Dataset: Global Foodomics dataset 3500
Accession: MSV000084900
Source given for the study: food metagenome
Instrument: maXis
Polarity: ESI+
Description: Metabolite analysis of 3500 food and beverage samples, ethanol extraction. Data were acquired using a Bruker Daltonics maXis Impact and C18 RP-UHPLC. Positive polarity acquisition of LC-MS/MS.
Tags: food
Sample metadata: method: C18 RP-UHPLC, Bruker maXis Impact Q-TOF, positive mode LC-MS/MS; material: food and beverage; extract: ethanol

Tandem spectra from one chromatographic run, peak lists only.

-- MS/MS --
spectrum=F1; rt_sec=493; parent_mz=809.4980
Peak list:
809.4957;100 / 807.9937;2 / 807.4951;5 / 806.9909;11 / 806.4855;8 / 525.2930;2
481.2725;3 / 437.2375;3 / 393.2126;2 / 349.1866;2 / 311.2854;3 / 310.2858;20
309.2822;68 / 305.1634;2 / 184.0750;19 / 177.1128;4 / 133.0869;9 / 89.0609;3

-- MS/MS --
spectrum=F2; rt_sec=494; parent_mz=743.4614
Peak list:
743.4542;100 / 741.4474;4 / 740.9503;12 / 740.4482;8 / 604.5458;5 / 603.5408;16
600.5140;3 / 599.5087;4 / 481.2709;3 / 437.2436;3 / 310.2862;14 / 309.2820;55
265.2564;2 / 185.0791;3 / 184.0751;49 / 177.1143;3 / 133.0874;9 / 89.0611;3

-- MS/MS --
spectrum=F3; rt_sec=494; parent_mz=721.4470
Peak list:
721.4431;100 / 719.4375;5 / 718.9357;9 / 718.4329;12 / 583.5073;3 / 481.2684;3
437.2453;3 / 388.2660;3 / 337.2780;15 / 311.2916;3 / 310.2854;15 / 309.2824;75
265.2556;4 / 247.2450;3 / 184.0761;15 / 177.1137;5 / 133.0863;12 / 89.0607;3

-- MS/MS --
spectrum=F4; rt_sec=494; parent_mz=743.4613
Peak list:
743.4564;100 / 741.9510;3 / 741.4484;5 / 740.9492;10 / 740.4478;10 / 604.5420;5
603.5414;18 / 600.5092;2 / 599.5089;3 / 481.2664;2 / 437.2383;5 / 310.2864;18
309.2817;71 / 265.2543;4 / 185.0768;4 / 184.0751;61 / 133.0885;11 / 89.0616;7

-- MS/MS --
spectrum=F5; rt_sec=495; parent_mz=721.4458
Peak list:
721.4435;100 / 719.4391;4 / 718.9344;7 / 718.4309;11 / 583.5116;2 / 577.5289;3
525.2925;2 / 437.2446;3 / 338.2808;3 / 337.2779;15 / 310.2860;14 / 309.2835;61
265.2562;4 / 184.0751;15 / 177.1105;2 / 133.0870;8 / 95.0853;2 / 89.0604;4

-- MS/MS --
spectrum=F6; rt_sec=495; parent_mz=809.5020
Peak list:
809.4938;100 / 807.4868;5 / 806.9894;9 / 806.4902;8 / 525.2985;4 / 481.2692;3
437.2391;3 / 393.2148;3 / 349.1879;3 / 311.2879;3 / 310.2863;15 / 309.2819;65
265.2561;3 / 184.0751;33 / 177.1136;3 / 171.1372;3 / 133.0868;9 / 89.0616;4

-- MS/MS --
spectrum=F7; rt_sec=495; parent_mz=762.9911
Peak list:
760.5939;6 / 759.5832;5 / 310.2862;14 / 309.2826;64 / 265.2549;4 / 186.0807;3
185.0777;11 / 184.0750;100 / 177.1141;4 / 133.0859;10 / 89.0610;4

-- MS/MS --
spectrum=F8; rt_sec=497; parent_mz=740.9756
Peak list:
604.5437;7 / 603.5436;22 / 600.5157;5 / 599.5120;7 / 481.2659;3 / 437.2390;6
313.2739;3 / 310.2854;24 / 309.2820;100 / 265.2556;6 / 184.0756;60 / 177.1159;4
133.0880;13 / 95.0866;3 / 89.0595;5

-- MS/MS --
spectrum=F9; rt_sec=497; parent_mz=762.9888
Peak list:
760.5898;7 / 759.5869;4 / 310.2859;11 / 309.2821;42 / 185.0778;10 / 184.0753;100
177.1149;4 / 133.0887;6 / 89.0610;4

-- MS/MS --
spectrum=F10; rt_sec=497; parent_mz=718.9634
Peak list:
578.5283;3 / 577.5306;4 / 481.2768;3 / 349.1859;3 / 337.2783;6 / 311.2902;4
310.2848;21 / 309.2818;100 / 265.2534;6 / 185.0793;3 / 184.0744;30 / 177.1145;5
171.1388;4 / 135.1143;3 / 133.0865;17 / 89.0589;3

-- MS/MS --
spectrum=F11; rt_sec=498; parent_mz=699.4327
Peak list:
699.4282;100 / 697.4243;3 / 696.9185;7 / 696.4205;8 / 337.2719;4 / 336.2635;3
335.2646;7 / 310.2853;17 / 309.2820;63 / 287.1530;5 / 265.2516;3 / 227.2019;4
184.0758;7 / 177.1120;4 / 149.1330;3 / 133.0860;8 / 89.0607;4 / 87.0468;3

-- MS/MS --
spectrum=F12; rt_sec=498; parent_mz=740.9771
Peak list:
738.4453;8 / 604.5453;9 / 603.5442;36 / 600.5120;7 / 599.5084;16 / 313.2818;5
311.2889;4 / 310.2863;17 / 309.2821;100 / 265.2578;3 / 247.2469;4 / 243.1236;4
185.0786;5 / 184.0749;72 / 177.1146;5 / 133.0866;14 / 95.0856;5 / 89.0618;7

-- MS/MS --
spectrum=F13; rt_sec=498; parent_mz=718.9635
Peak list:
716.4510;4 / 577.5234;7 / 481.2627;4 / 437.2384;5 / 349.1897;4 / 337.2786;7
331.1778;4 / 310.2860;22 / 309.2825;100 / 265.2591;9 / 247.2406;4 / 243.1292;4
227.2014;5 / 184.0748;44 / 177.1153;5 / 171.1386;5 / 133.0876;20 / 89.0621;5

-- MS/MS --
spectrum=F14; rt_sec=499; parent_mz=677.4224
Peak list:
677.4145;100 / 675.4122;3 / 674.9086;9 / 674.4047;10 / 674.3475;3 / 437.2435;4
393.2155;3 / 311.2852;3 / 310.2855;15 / 309.2824;54 / 265.2597;3 / 227.2022;4
184.0787;5 / 177.1138;5 / 171.1398;3 / 133.0877;8 / 109.1037;3 / 89.0610;6

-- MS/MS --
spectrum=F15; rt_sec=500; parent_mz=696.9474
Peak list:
695.4098;6 / 695.0648;6 / 694.7536;28 / 694.4175;32 / 694.0842;23 / 624.3195;8
623.3062;16 / 481.2669;8 / 364.2571;6 / 337.2732;7 / 335.2637;22 / 310.2864;18
309.2838;100 / 227.1991;8 / 175.0988;6 / 171.1398;6 / 133.0874;20 / 89.0603;9

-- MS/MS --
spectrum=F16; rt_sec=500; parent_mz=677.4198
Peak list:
677.4152;100 / 675.4028;5 / 674.9135;5 / 674.4054;4 / 569.3188;4 / 481.2652;3
437.2441;3 / 365.1421;4 / 310.2835;11 / 309.2822;48 / 265.2542;3 / 227.2002;14
184.0747;7 / 171.1378;14 / 133.0867;8

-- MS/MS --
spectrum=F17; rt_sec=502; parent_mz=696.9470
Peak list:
695.4203;16 / 695.0786;24 / 694.7563;41 / 694.4180;45 / 694.0839;100 / 693.9224;18
623.3299;15 / 557.4922;15 / 437.2437;14 / 337.2737;39 / 336.2697;18 / 335.2605;93
310.2821;30 / 309.2825;90 / 227.2030;31 / 184.0776;20 / 171.1335;17 / 133.0858;24

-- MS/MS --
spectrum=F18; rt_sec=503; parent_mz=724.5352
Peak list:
722.9413;15 / 722.5136;14 / 722.4414;43 / 721.9428;46 / 721.5148;21 / 721.4413;64
583.5159;14 / 388.2632;22 / 338.2805;34 / 337.2780;100 / 335.2595;10 / 309.2805;19
290.2884;11 / 227.2000;7 / 184.0752;22 / 171.1434;9 / 155.0102;6 / 109.0999;5

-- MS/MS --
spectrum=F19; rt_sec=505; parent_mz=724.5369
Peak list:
722.9459;11 / 722.5154;41 / 722.4521;14 / 721.9446;14 / 721.5152;100 / 721.4455;18
584.5156;4 / 583.5174;11 / 389.2669;4 / 388.2657;9 / 338.2783;15 / 337.2774;64
335.2628;9 / 309.2820;6 / 306.2860;6 / 263.2368;6 / 184.0764;18 / 95.0872;4

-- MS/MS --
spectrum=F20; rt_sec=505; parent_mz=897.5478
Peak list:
897.5499;100 / 895.5577;5 / 895.0564;7 / 894.5322;5 / 887.0470;2 / 569.3167;2
311.2954;3 / 305.1630;2 / 261.1340;2 / 228.2064;11 / 227.2031;54 / 200.1727;2
199.1720;9 / 177.1134;5 / 172.1452;7 / 171.1388;48 / 133.0881;9 / 89.0614;7

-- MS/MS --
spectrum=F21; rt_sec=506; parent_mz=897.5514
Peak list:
897.5473;100 / 896.0507;5 / 895.5385;6 / 895.0527;6 / 894.5267;3 / 481.2746;2
437.2415;2 / 349.1857;2 / 307.2691;2 / 228.2069;8 / 227.2025;54 / 199.1711;5
177.1138;4 / 172.1431;3 / 171.1397;38 / 133.0871;8 / 127.1154;2 / 89.0625;4

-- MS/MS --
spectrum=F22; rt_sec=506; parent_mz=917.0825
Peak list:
915.5731;83 / 481.2647;4 / 375.2066;4 / 228.2053;14 / 227.2028;100 / 199.1744;4
177.1134;5 / 172.1420;12 / 171.1393;86 / 133.0853;15 / 89.0629;6

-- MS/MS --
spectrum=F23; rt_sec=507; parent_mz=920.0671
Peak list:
920.0635;100 / 918.0866;4 / 917.5779;14 / 917.0510;8 / 916.5729;20 / 898.0551;3
853.5183;3 / 525.2949;5 / 481.2644;3 / 228.2056;10 / 227.2027;53 / 215.1668;2
199.1726;4 / 177.1132;3 / 172.1440;6 / 171.1399;48 / 133.0874;7 / 89.0624;4

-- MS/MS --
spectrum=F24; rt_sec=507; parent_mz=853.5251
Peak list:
853.5212;100 / 852.0250;5 / 851.5072;7 / 851.0109;5 / 850.5194;5 / 481.2619;3
393.2091;2 / 311.2999;3 / 307.2661;2 / 228.2073;6 / 227.2024;51 / 199.1706;10
184.0755;2 / 177.1138;4 / 172.1425;5 / 171.1399;44 / 133.0863;8 / 89.0612;4

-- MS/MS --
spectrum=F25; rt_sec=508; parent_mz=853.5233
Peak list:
853.5220;100 / 852.0178;4 / 851.5229;6 / 851.0328;4 / 850.5153;5 / 437.2373;3
331.1758;2 / 311.2982;5 / 305.1616;2 / 229.2088;2 / 228.2058;7 / 227.2033;52
199.1703;10 / 184.0763;2 / 172.1446;8 / 171.1408;40 / 133.0870;8 / 89.0606;4

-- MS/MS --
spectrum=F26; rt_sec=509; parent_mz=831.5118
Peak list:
831.5089;100 / 829.9989;3 / 829.5023;7 / 829.0076;4 / 828.5128;7 / 827.5258;3
481.2722;3 / 311.2979;6 / 228.2067;9 / 227.2029;53 / 199.1716;6 / 184.0756;3
183.1747;2 / 177.1138;4 / 172.1434;6 / 171.1401;49 / 133.0874;9 / 89.0603;3

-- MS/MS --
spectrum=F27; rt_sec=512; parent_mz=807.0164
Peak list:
481.2700;3 / 311.2998;10 / 287.1528;4 / 228.2057;16 / 227.2032;100 / 199.1712;5
184.0749;35 / 183.1780;6 / 177.1142;4 / 172.1418;10 / 171.1398;78 / 133.0871;12
89.0606;5

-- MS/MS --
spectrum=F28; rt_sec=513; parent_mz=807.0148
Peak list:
349.1842;3 / 311.2975;13 / 287.1544;3 / 228.2059;15 / 227.2029;100 / 199.1723;5
184.0751;52 / 183.1765;4 / 177.1146;6 / 172.1438;12 / 171.1398;81 / 133.0867;10
89.0607;5

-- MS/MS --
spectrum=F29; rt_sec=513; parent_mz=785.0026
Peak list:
603.5450;3 / 599.5020;4 / 311.2969;8 / 307.2691;3 / 228.2072;12 / 227.2032;64
199.1711;6 / 185.0783;7 / 184.0754;100 / 183.1783;3 / 177.1129;3 / 172.1438;8
171.1400;59 / 146.9827;5 / 133.0860;7 / 89.0611;4

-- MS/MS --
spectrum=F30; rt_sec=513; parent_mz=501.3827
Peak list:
501.3815;100 / 283.2641;18
